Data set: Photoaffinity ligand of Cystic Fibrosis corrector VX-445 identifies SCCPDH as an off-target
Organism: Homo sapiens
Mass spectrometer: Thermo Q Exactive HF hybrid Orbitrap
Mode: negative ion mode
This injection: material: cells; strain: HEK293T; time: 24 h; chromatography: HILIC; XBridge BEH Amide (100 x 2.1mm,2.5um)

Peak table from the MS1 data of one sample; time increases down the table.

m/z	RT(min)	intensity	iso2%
199.035	4.51	5.2e4	-
154.880	4.51	2.4e4	-
119.997	4.51	2.4e4	-
421.012	4.51	2.2e4	-
163.846	4.51	6.0e4	-
215.868	4.51	5.5e4	-
152.883	4.51	5.1e4	-
213.889	4.51	4.7e4	-
215.886	4.51	4.2e4	-
280.070	4.51	3.9e4	-
123.877	4.51	3.0e4	-
254.997	4.51	2.4e4	-
181.837	4.52	1.7e5	-
183.834	4.52	5.5e4	-
496.268	4.52	2.4e4	-
196.811	4.52	2.1e5	-
158.846	4.52	1.9e5	-
179.840	4.52	1.6e5	-
129.866	4.52	3.0e4	-
209.833	4.53	1.8e5	-
161.849	4.53	6.0e4	-
213.889	4.53	5.9e4	-
256.994	4.53	3.6e4	-
467.715	4.53	3.5e4	-
203.844	4.53	2.7e4	-
469.712	4.54	4.0e4	-
154.928	4.54	3.2e4	-
471.709	4.54	2.9e4	-
197.815	4.54	2.8e4	-
112.985	4.54	2.1e5	-
443.678	4.54	4.0e4	-
199.810	4.54	3.3e4	-
597.305	4.54	2.8e4	-
441.681	4.54	6.5e4	-
439.684	4.54	6.0e4	-
217.865	4.54	3.5e4	-
112.985	4.56	2.2e5	-
315.833	4.58	6.2e4	81
189.858	4.59	4.7e4	-
187.860	4.60	6.3e4	-
146.982	4.60	2.9e4	-
126.880	4.60	2.5e4	-
119.946	4.60	2.3e4	-
102.957	4.60	4.1e4	-
136.862	4.61	6.8e4	-
141.867	4.61	2.9e4	-
168.836	4.61	2.6e4	-
106.041	4.62	5.7e4	-
170.833	4.63	3.8e4	-
146.938	4.63	3.5e4	-
157.011	4.63	2.4e4	-
192.928	4.64	2.7e4	-
152.002	4.65	7.7e4	-
267.997	4.65	2.4e4	-
190.928	4.65	5.4e4	-
146.923	4.65	2.2e4	-
278.026	4.66	3.7e4	-
256.044	4.67	2.9e4	-
246.015	4.67	2.4e4	-
210.038	4.67	5.6e4	-
287.982	4.67	2.4e4	-
399.102	4.67	2.2e4	-
128.035	4.68	1.1e5	-
144.066	4.68	5.7e4	-
189.059	4.68	1.4e5	-
600.325	4.69	3.7e4	-
115.003	4.70	2.2e5	-
170.045	4.70	3.4e4	-
182.991	4.70	3.3e4	-
599.321	4.71	1.4e5	-
597.306	4.75	3.7e4	-
271.062	4.76	1.2e5	-
503.180	4.76	2.3e4	-
342.076	4.77	3.5e4	-
432.173	4.79	3.6e4	-
436.196	4.79	2.7e4	-
275.092	4.79	2.5e4	-
505.011	4.79	2.2e4	-
264.060	4.79	4.6e4	-
142.050	4.79	3.1e4	-
383.015	4.79	3.0e4	-
276.991	4.79	2.9e4	-
274.089	4.80	1.8e5	-
146.965	4.80	3.5e4	-
358.995	4.80	2.5e4	-
146.045	4.81	1.1e5	-
116.050	4.81	6.3e4	-
128.996	4.81	3.3e4	-
487.020	4.81	2.6e4	-
205.095	4.81	2.3e4	-
142.992	4.81	2.3e4	-
205.009	4.81	2.3e4	-
203.082	4.81	2.3e5	-
435.192	4.81	1.1e5	-
393.035	4.81	4.1e4	-
209.004	4.81	4.1e4	-
223.000	4.81	2.3e4	-
162.982	4.81	2.2e4	-
249.019	4.81	2.2e4	-
413.210	4.82	5.7e4	-
147.044	4.82	4.5e4	-
437.023	4.82	3.3e4	-
305.023	4.82	2.9e4	-
415.021	4.82	2.4e4	-
170.987	4.82	5.2e4	-
571.290	4.82	3.1e4	-
172.117	4.82	3.0e4	-
333.018	4.82	2.7e4	-
92.996	4.82	1.2e5	-
241.010	4.82	4.7e4	-
181.991	4.82	4.5e4	-
409.218	4.82	3.8e4	-
136.862	4.82	3.7e4	-
226.995	4.82	3.6e4	-
176.998	4.82	3.6e4	-
351.005	4.82	3.3e4	-
299.016	4.82	3.0e4	-
194.988	4.82	3.0e4	-
202.997	4.82	2.9e4	-
399.010	4.82	2.9e4	-
465.018	4.82	2.8e4	-
127.000	4.82	2.7e4	-
419.032	4.82	2.5e4	-
130.992	4.83	4.7e4	-
250.995	4.83	3.0e4	-
387.026	4.83	2.7e4	-
451.002	4.83	2.3e4	-
207.104	4.83	1.7e5	-
271.070	4.83	3.3e4	-
337.029	4.83	2.8e4	-
268.110	4.83	2.6e4	-
223.020	4.83	2.4e4	-
267.010	4.84	4.3e4	-
273.017	4.84	4.1e4	-
136.862	4.84	3.3e4	-
433.012	4.84	2.7e4	-
423.008	4.84	2.7e4	-
186.998	4.84	2.4e4	-
360.059	4.84	2.2e4	-
94.995	4.84	4.7e4	-
341.004	4.84	4.1e4	-
373.010	4.84	4.1e4	-
187.941	4.85	8.7e4	-
144.991	4.85	5.4e4	-
146.987	4.85	4.0e4	-
469.029	4.85	2.6e4	-
236.999	4.85	2.2e4	-
147.029	4.85	2.0e5	-
154.088	4.85	1.4e5	-
323.013	4.85	4.7e4	-
129.019	4.85	3.9e4	-
319.002	4.85	3.1e4	-
483.009	4.85	2.2e4	-
359.056	4.86	1.9e5	-
291.007	4.86	5.3e4	-
355.020	4.86	3.9e4	-
365.024	4.86	2.4e4	-
362.876	4.86	2.2e4	-
259.001	4.86	4.8e4	-
285.001	4.86	4.3e4	-
232.932	4.86	3.7e4	-
349.013	4.86	3.7e4	-
235.003	4.86	3.5e4	-
486.180	4.86	3.0e4	-
185.006	4.86	2.4e4	-
131.009	4.86	2.3e4	-
469.200	4.86	2.2e4	-
232.059	4.86	5.3e4	-
301.012	4.86	2.4e4	-
152.996	4.87	4.0e4	-
405.017	4.87	3.4e4	-
352.186	4.87	2.9e4	-
401.213	4.87	2.5e4	-
174.126	4.87	4.3e4	-
174.128	4.87	2.4e4	-
463.023	4.87	2.4e4	-
159.029	4.87	2.3e4	-
308.998	4.88	3.7e4	-
180.989	4.88	2.7e4	-
381.020	4.88	2.6e4	-
116.928	4.88	1.3e5	-
116.995	4.88	3.2e4	-
257.100	4.88	2.8e4	-
172.957	4.88	2.5e4	-
368.999	4.89	3.1e4	-
162.998	4.89	2.8e4	-
179.056	4.89	2.3e4	-
455.014	4.89	2.9e4	-
230.080	4.89	2.5e4	-
447.027	4.89	2.2e4	-
145.014	4.89	3.1e4	-
308.097	4.90	4.2e4	-
215.033	4.90	3.8e4	-
351.009	4.90	3.1e4	-
318.052	4.90	2.4e4	-
154.062	4.93	7.2e4	-
160.841	4.93	2.5e4	-
162.838	4.94	2.6e4	-
136.862	4.96	2.5e4	-
188.981	4.98	3.0e4	-
334.998	4.98	2.7e4	-
307.002	4.98	2.4e4	-
115.003	4.99	6.0e4	-
317.007	4.99	3.7e4	-
132.029	4.99	2.8e4	-
114.019	4.99	1.2e5	-
273.966	4.99	6.7e4	-
242.028	4.99	6.7e4	-
351.009	4.99	3.1e4	-
349.089	5.00	3.7e4	-
252.994	5.00	3.7e4	-
302.991	5.00	2.3e4	-
268.964	5.00	7.9e4	-
112.040	5.00	6.7e4	-
156.030	5.00	6.0e4	-
371.071	5.01	2.0e5	-
220.988	5.01	3.6e4	-
393.053	5.01	5.7e4	-
568.102	5.01	4.5e4	-
139.051	5.02	2.5e4	-
264.010	5.03	8.8e4	-
259.018	5.04	2.6e4	-
331.998	5.04	2.3e4	-
100.933	5.07	6.2e4	-
243.062	5.07	4.6e4	-
115.920	5.08	2.7e4	-
171.946	5.08	2.6e4	-
197.066	5.09	5.1e4	-
187.037	5.09	4.5e4	-
160.841	5.11	7.3e4	-
347.047	5.11	3.5e4	-
280.104	5.11	3.8e4	-
308.099	5.11	5.5e4	-
106.040	5.11	3.5e4	-
227.960	5.11	3.4e4	-
257.078	5.12	3.3e4	-
196.022	5.12	1.8e5	-
279.060	5.13	1.7e5	-
253.908	5.13	3.0e4	-
247.994	5.13	2.3e4	-
430.084	5.13	2.3e4	-
213.013	5.13	7.8e4	-
136.862	5.13	5.3e4	-
164.835	5.13	2.3e4	-
185.993	5.14	5.4e4	-
162.838	5.15	6.8e4	-
174.956	5.21	2.4e4	-
157.011	5.21	2.7e4	-
146.965	5.21	4.0e4	-
248.961	5.22	2.2e4	-
198.074	5.22	6.8e4	-
276.018	5.22	4.5e4	-
151.061	5.23	8.2e4	-
102.957	5.23	2.6e4	-
215.033	5.23	1.5e5	33
94.995	5.23	3.8e4	-
242.052	5.23	2.7e4	-
107.025	5.24	3.6e4	-
282.085	5.25	8.2e4	-
293.049	5.25	2.6e4	-
231.023	5.26	7.4e4	-
74.025	5.26	2.9e4	-
98.025	5.27	5.2e4	-
326.109	5.27	8.5e4	-
116.035	5.27	6.4e4	-
315.081	5.27	5.1e4	-
214.033	5.28	1.2e5	-
269.088	5.28	3.7e4	-
367.136	5.28	2.6e4	-
179.056	5.28	8.8e4	-
225.061	5.28	2.7e4	-
331.055	5.28	2.3e4	-
266.088	5.29	2.2e4	-
214.048	5.29	2.5e4	-
230.007	5.30	9.5e4	-
481.892	5.30	3.3e4	-
565.853	5.30	3.3e4	-
397.930	5.30	3.0e4	-
448.831	5.30	4.7e4	-
616.755	5.31	3.8e4	-
649.816	5.31	2.4e4	-
532.793	5.31	4.7e4	-
700.717	5.31	3.2e4	56
784.679	5.31	2.7e4	57
146.045	5.35	1.5e5	-
112.985	5.35	1.7e5	-
1010.557	5.37	6.4e4	-
845.134	5.37	4.4e4	22
929.096	5.37	3.8e4	-
128.986	5.37	3.4e4	-
1011.058	5.37	2.4e4	-
969.575	5.38	1.4e5	-
927.097	5.38	3.3e4	-
1014.055	5.39	2.3e4	-
1012.555	5.39	8.9e4	25
718.192	5.39	3.3e4	-
970.574	5.39	2.1e5	-
887.613	5.39	8.1e4	-
719.691	5.39	4.4e4	-
675.709	5.39	4.0e4	-
1013.056	5.39	3.5e4	-
717.192	5.39	2.7e4	-
972.075	5.39	2.5e4	-
842.633	5.40	1.4e5	-
758.672	5.40	1.4e5	-
926.595	5.40	1.0e5	-
888.611	5.40	8.3e4	22
384.840	5.40	7.7e4	-
844.134	5.40	5.6e4	-
970.076	5.40	4.3e4	-
969.077	5.40	3.0e4	-
761.172	5.40	2.3e4	-
927.594	5.40	1.8e5	35
468.801	5.40	8.0e4	-
803.651	5.40	8.0e4	-
802.154	5.40	6.5e4	34
720.687	5.40	6.1e4	-
843.633	5.41	2.1e5	35
968.576	5.41	2.0e5	-
1011.556	5.41	1.1e5	-
552.762	5.41	8.2e4	-
636.724	5.41	6.9e4	-
801.154	5.41	5.2e4	-
843.135	5.41	4.8e4	-
759.671	5.41	1.5e5	30
300.878	5.41	4.9e4	-
759.173	5.41	4.4e4	-
971.076	5.41	4.1e4	-
674.710	5.41	3.6e4	-
298.886	5.41	3.3e4	-
804.649	5.42	7.5e4	-
928.096	5.42	5.1e4	-
888.113	5.42	2.8e4	-
885.116	5.42	3.8e4	-
760.172	5.42	3.6e4	-
1012.057	5.43	3.6e4	-
886.115	5.43	4.6e4	-
878.626	5.45	2.3e4	-
112.985	5.45	1.6e5	-
961.588	5.45	2.4e4	-
793.665	5.46	2.6e4	-
919.608	5.46	2.5e4	-
112.985	5.46	1.7e5	-
835.646	5.46	3.1e4	33
877.627	5.47	2.2e4	-
232.005	5.49	8.1e4	-
700.717	5.49	3.4e4	57
784.679	5.49	2.9e4	67
148.043	5.49	2.1e5	5
399.928	5.49	2.7e4	-
616.755	5.50	4.5e4	-
483.890	5.50	2.4e4	-
532.793	5.50	6.1e4	32
448.831	5.52	5.7e4	-
333.092	5.52	2.4e4	-
364.870	5.52	7.2e4	-
289.102	5.53	5.8e4	-
216.031	5.53	2.8e4	-
516.819	5.53	2.4e4	-
280.908	5.53	6.4e4	-
152.986	5.54	4.3e4	-
196.947	5.54	2.8e4	-
432.857	5.54	2.2e4	-
264.934	5.55	2.5e4	-
348.896	5.56	2.9e4	-
157.011	5.56	2.6e4	-
167.020	5.57	7.4e4	-
132.867	5.57	5.4e4	-
134.864	5.57	2.9e4	-
179.056	5.58	1.5e5	-
269.088	5.58	7.8e4	-
225.061	5.58	4.3e4	-
208.072	5.58	2.6e4	-
299.121	5.59	2.4e4	-
128.035	5.59	6.4e4	-
373.010	5.59	3.1e4	-
469.283	5.59	2.6e4	-
99.926	5.60	1.2e5	-
101.933	5.60	1.0e5	-
216.853	5.60	7.9e4	-
117.928	5.60	5.7e4	-
171.946	5.60	5.3e4	-
98.939	5.60	5.1e4	-
469.781	5.60	3.8e4	-
134.894	5.60	3.5e4	-
102.932	5.60	2.8e4	-
114.933	5.60	2.6e4	-
145.923	5.60	3.5e4	-
217.083	5.60	1.8e5	-
187.072	5.61	1.1e5	-
173.056	5.61	5.3e4	-
187.108	5.61	4.0e4	-
160.024	5.61	2.4e4	-
132.029	5.61	1.1e5	-
175.035	5.61	8.7e4	-
555.484	5.61	7.0e4	-
203.067	5.61	6.6e4	-
146.081	5.61	4.8e4	-
105.019	5.61	2.4e4	-
206.103	5.62	1.3e5	-
